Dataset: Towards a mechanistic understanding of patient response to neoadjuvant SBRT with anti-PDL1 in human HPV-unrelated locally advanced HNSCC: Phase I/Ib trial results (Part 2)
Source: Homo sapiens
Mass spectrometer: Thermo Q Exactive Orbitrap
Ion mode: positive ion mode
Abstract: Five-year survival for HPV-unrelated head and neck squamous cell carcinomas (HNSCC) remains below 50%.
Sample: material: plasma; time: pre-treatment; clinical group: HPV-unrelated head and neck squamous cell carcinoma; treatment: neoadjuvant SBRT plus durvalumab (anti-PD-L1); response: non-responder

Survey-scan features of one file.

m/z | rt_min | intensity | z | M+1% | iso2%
811.667 | 1.95 | 2.5e5 | 1 | 48 | -
544.336 | 1.95 | 2.5e5 | 1 | 31 | -
729.589 | 1.95 | 1.9e5 | - | - | -
780.551 | 1.95 | 1.7e5 | 1 | 42 | -
731.605 | 1.95 | 1.7e5 | 1 | 39 | -
834.600 | 1.95 | 1.7e5 | 1 | 50 | -
186.131 | 1.95 | 1.6e5 | - | - | -
343.285 | 1.95 | 1.6e5 | 2 | 52 | -
121.966 | 1.95 | 1.3e5 | - | - | -
734.568 | 1.95 | 1.2e5 | - | - | -
290.139 | 1.95 | 1.2e5 | - | - | -
759.636 | 1.95 | 1.1e5 | 1 | 43 | -
310.153 | 1.95 | 1.1e5 | - | - | -
298.273 | 1.95 | 1.0e5 | - | - | -
214.252 | 1.95 | 9.6e4 | - | - | -
86.096 | 1.95 | 8.9e4 | - | - | -
289.640 | 1.95 | 8.8e4 | - | - | -
290.639 | 1.95 | 8.3e4 | - | - | -
113.517 | 1.95 | 8.3e4 | - | - | -
768.589 | 1.95 | 7.6e4 | - | - | -
814.686 | 1.95 | 7.3e4 | - | - | -
448.305 | 1.95 | 6.9e4 | - | - | -
129.958 | 1.95 | 6.5e4 | - | - | -
408.747 | 1.95 | 6.1e4 | - | - | -
744.588 | 1.95 | 5.5e4 | - | - | -
139.111 | 1.95 | 5.5e4 | - | - | -
768.553 | 1.95 | 5.1e4 | - | - | -
227.200 | 1.95 | 4.7e4 | - | - | -
558.261 | 1.95 | 4.5e4 | - | - | -
171.993 | 1.95 | 4.4e4 | - | - | -
137.133 | 1.95 | 4.1e4 | - | - | -
141.989 | 1.95 | 3.9e4 | - | - | -
690.561 | 1.95 | 3.8e4 | - | - | -
338.341 | 1.95 | 3.8e4 | - | - | -
197.153 | 1.95 | 3.7e4 | - | - | -
806.568 | 1.95 | 3.6e5 | 1 | 66 | -
394.294 | 1.95 | 2.4e5 | - | - | -
330.245 | 1.95 | 2.0e5 | - | - | -
785.650 | 1.95 | 1.6e5 | 1 | 60 | -
358.295 | 1.95 | 1.4e5 | - | - | -
756.553 | 1.95 | 1.1e5 | - | - | -
794.604 | 1.95 | 7.9e4 | 1 | 36 | -
125.000 | 1.95 | 5.9e4 | - | - | -
123.964 | 1.95 | 5.8e4 | - | - | -
717.590 | 1.95 | 5.4e4 | - | - | -
352.793 | 1.95 | 4.5e4 | - | - | -
131.962 | 1.96 | 1.0e5 | - | - | -
766.573 | 1.96 | 4.8e4 | - | - | -
832.583 | 1.96 | 4.7e4 | - | - | -
772.583 | 1.96 | 4.6e4 | - | - | -
792.589 | 1.96 | 4.1e4 | - | - | -
233.914 | 1.96 | 3.1e4 | - | - | -
245.211 | 1.96 | 2.5e4 | - | - | -
208.096 | 1.96 | 3.0e5 | - | - | -
302.305 | 1.96 | 1.9e5 | - | - | -
813.682 | 1.96 | 1.5e5 | - | - | -
689.558 | 1.96 | 1.3e5 | - | - | -
730.593 | 1.96 | 1.0e5 | - | - | -
408.247 | 1.96 | 8.7e4 | - | - | -
407.747 | 1.96 | 6.7e4 | - | - | -
757.620 | 1.96 | 6.1e4 | - | - | -
352.291 | 1.96 | 6.1e4 | - | - | -
197.164 | 1.96 | 4.9e4 | - | - | -
837.618 | 1.96 | 4.6e4 | - | - | -
725.556 | 1.96 | 4.2e4 | - | - | -
706.588 | 1.96 | 3.9e4 | - | - | -
750.543 | 1.96 | 3.4e4 | - | - | -
235.913 | 1.96 | 2.5e4 | - | - | -
647.512 | 1.96 | 2.4e4 | - | - | -
796.619 | 1.97 | 3.5e4 | - | - | -
343.295 | 1.97 | 3.8e5 | 1 | 19 | -
223.096 | 1.97 | 2.9e5 | - | - | -
178.086 | 1.97 | 2.5e5 | - | - | -
181.086 | 1.97 | 2.5e5 | - | - | -
533.173 | 1.97 | 1.1e5 | - | - | -
214.180 | 1.97 | 8.3e4 | - | - | -
166.086 | 1.97 | 8.2e4 | - | - | -
229.086 | 1.97 | 6.4e4 | - | - | -
114.516 | 1.97 | 6.2e4 | - | - | -
213.196 | 1.97 | 6.1e4 | - | - | -
757.556 | 1.97 | 5.9e4 | - | - | -
117.070 | 1.97 | 5.1e4 | - | - | -
735.571 | 1.97 | 5.0e4 | - | - | -
240.232 | 1.97 | 4.0e4 | - | - | -
770.602 | 1.97 | 3.8e4 | - | - | -
169.122 | 1.97 | 3.5e4 | - | - | -
133.101 | 1.97 | 2.9e4 | - | - | -
83.123 | 1.97 | 2.9e4 | - | - | -
268.263 | 1.97 | 2.9e4 | - | - | -
446.237 | 1.97 | 2.9e4 | - | - | -
83.044 | 1.97 | 2.3e4 | - | - | -
80.948 | 1.97 | 2.2e4 | - | - | -
761.641 | 1.97 | 2.0e4 | - | - | -
300.289 | 1.98 | 3.0e5 | 1 | 22 | -
282.278 | 1.98 | 7.6e4 | - | - | -
227.164 | 1.98 | 4.1e4 | - | - | -
284.330 | 1.98 | 1.7e4 | - | - | -
192.102 | 1.99 | 9.5e4 | - | - | -
422.325 | 1.99 | 4.6e4 | - | - | -
423.288 | 1.99 | 4.0e4 | - | - | -
209.153 | 1.99 | 3.9e4 | - | - | -
125.096 | 1.99 | 3.8e4 | - | - | -
546.352 | 1.99 | 1.7e4 | - | - | -
730.537 | 1.99 | 1.4e4 | - | - | -
199.169 | 1.99 | 1.3e4 | - | - | -
84.057 | 2.00 | 3.7e5 | - | - | -
304.299 | 2.00 | 3.1e5 | 1 | 30 | -
480.344 | 2.00 | 8.6e4 | 1 | 30 | -
277.128 | 2.00 | 3.1e4 | - | - | -
299.109 | 2.00 | 1.8e4 | - | - | -
302.305 | 2.00 | 9.0e4 | - | - | -
258.279 | 2.00 | 9.0e4 | - | - | -
331.247 | 2.00 | 5.0e4 | - | - | -
352.224 | 2.00 | 4.1e4 | - | - | -
586.358 | 2.00 | 2.5e4 | - | - | -
769.557 | 2.00 | 1.5e4 | - | - | -
83.039 | 2.00 | 1.1e4 | - | - | -
448.341 | 2.01 | 5.3e4 | - | - | -
163.112 | 2.01 | 2.5e4 | - | - | -
743.575 | 2.01 | 1.4e4 | - | - | -
788.669 | 2.01 | 1.0e4 | - | - | -
144.933 | 2.01 | 1.4e4 | - | - | -
746.567 | 2.01 | 7.9e3 | - | - | -
272.258 | 2.02 | 4.9e4 | - | - | -
256.299 | 2.02 | 3.5e4 | - | - | -
177.951 | 2.02 | 9.3e3 | - | - | -
90.507 | 2.03 | 3.6e4 | - | - | -
104.107 | 2.03 | 3.2e4 | - | - | -
548.370 | 2.03 | 2.2e4 | - | - | -
298.346 | 2.03 | 2.1e4 | - | - | -
91.006 | 2.03 | 1.8e4 | - | - | -
193.158 | 2.03 | 1.4e4 | - | - | -
763.594 | 2.03 | 1.1e4 | - | - | -
818.604 | 2.03 | 5.9e3 | - | - | -
228.195 | 2.03 | 3.3e5 | 1 | 13 | -
450.357 | 2.03 | 3.2e4 | - | - | -
250.177 | 2.03 | 2.7e4 | - | - | -
136.022 | 2.03 | 2.3e4 | - | - | -
211.169 | 2.03 | 1.8e4 | - | - | -
716.521 | 2.03 | 7.8e3 | - | - | -
233.914 | 2.03 | 7.7e3 | - | - | -
526.264 | 2.04 | 9.1e4 | 1 | 35 | -
463.232 | 2.04 | 8.0e4 | 1 | 32 | -
828.551 | 2.04 | 1.9e4 | - | - | -
233.110 | 2.04 | 1.6e4 | - | - | -
356.031 | 2.04 | 1.4e4 | - | - | -
783.634 | 2.04 | 1.0e4 | - | - | -
231.101 | 2.04 | 9.5e4 | - | - | -
185.096 | 2.04 | 7.7e4 | - | - | -
369.074 | 2.04 | 3.8e4 | - | - | -
371.069 | 2.04 | 1.8e4 | - | - | -
275.065 | 2.04 | 1.6e4 | - | - | -
821.494 | 2.04 | 1.5e4 | - | - | -
726.559 | 2.04 | 1.1e4 | 1 | 55 | -
794.567 | 2.04 | 9.2e3 | - | - | -
112.519 | 2.04 | 6.9e3 | - | - | -
167.085 | 2.05 | 2.0e5 | - | - | -
332.331 | 2.05 | 1.0e5 | 1 | 21 | -
279.093 | 2.05 | 7.8e4 | - | - | -
378.240 | 2.05 | 4.4e4 | - | - | -
450.320 | 2.05 | 2.2e4 | - | - | -
213.146 | 2.05 | 1.7e4 | - | - | -
815.691 | 2.05 | 1.2e4 | - | - | -
765.525 | 2.05 | 6.2e3 | - | - | -
283.237 | 2.06 | 1.9e4 | - | - | -
305.222 | 2.07 | 2.2e4 | - | - | -
144.837 | 2.07 | 1.3e4 | - | - | -
281.164 | 2.07 | 6.3e3 | - | - | -
326.377 | 2.08 | 9.7e3 | - | - | -
225.196 | 2.09 | 3.6e4 | - | - | -
371.326 | 2.10 | 3.2e4 | - | - | -
194.154 | 2.10 | 1.6e4 | - | - | -
823.495 | 2.10 | 1.0e4 | - | - | -
158.154 | 2.10 | 2.4e5 | - | - | -
209.153 | 2.10 | 7.8e4 | - | - | -
521.237 | 2.10 | 3.9e4 | - | - | -
241.227 | 2.10 | 1.4e4 | - | - | -
415.211 | 2.11 | 2.4e5 | 1 | 28 | 4
432.237 | 2.11 | 1.8e5 | 1 | 28 | -
437.193 | 2.11 | 6.7e4 | 1 | 31 | -
460.268 | 2.11 | 3.3e4 | - | - | -
284.330 | 2.11 | 2.3e4 | - | - | -
453.166 | 2.11 | 2.1e4 | - | - | -
135.080 | 2.11 | 1.1e4 | - | - | -
281.138 | 2.11 | 1.1e4 | - | - | -
708.263 | 2.11 | 6.2e3 | - | - | -
286.143 | 2.12 | 6.8e4 | 1 | 20 | -
111.522 | 2.12 | 6.9e3 | - | - | -
849.524 | 2.12 | 5.2e3 | - | - | -
850.519 | 2.12 | 8.5e3 | - | - | -
144.930 | 2.14 | 1.2e4 | - | - | -
416.214 | 2.15 | 4.4e4 | - | - | -
437.192 | 2.15 | 3.3e4 | - | - | -
119.085 | 2.15 | 1.3e4 | - | - | -
144.944 | 2.15 | 9.8e3 | - | - | -
300.289 | 2.15 | 9.1e3 | - | - | -
760.636 | 2.15 | 6.6e3 | - | - | -
100.075 | 2.15 | 5.7e3 | - | - | -
212.201 | 2.16 | 7.8e4 | - | - | -
143.974 | 2.16 | 8.5e3 | - | - | -
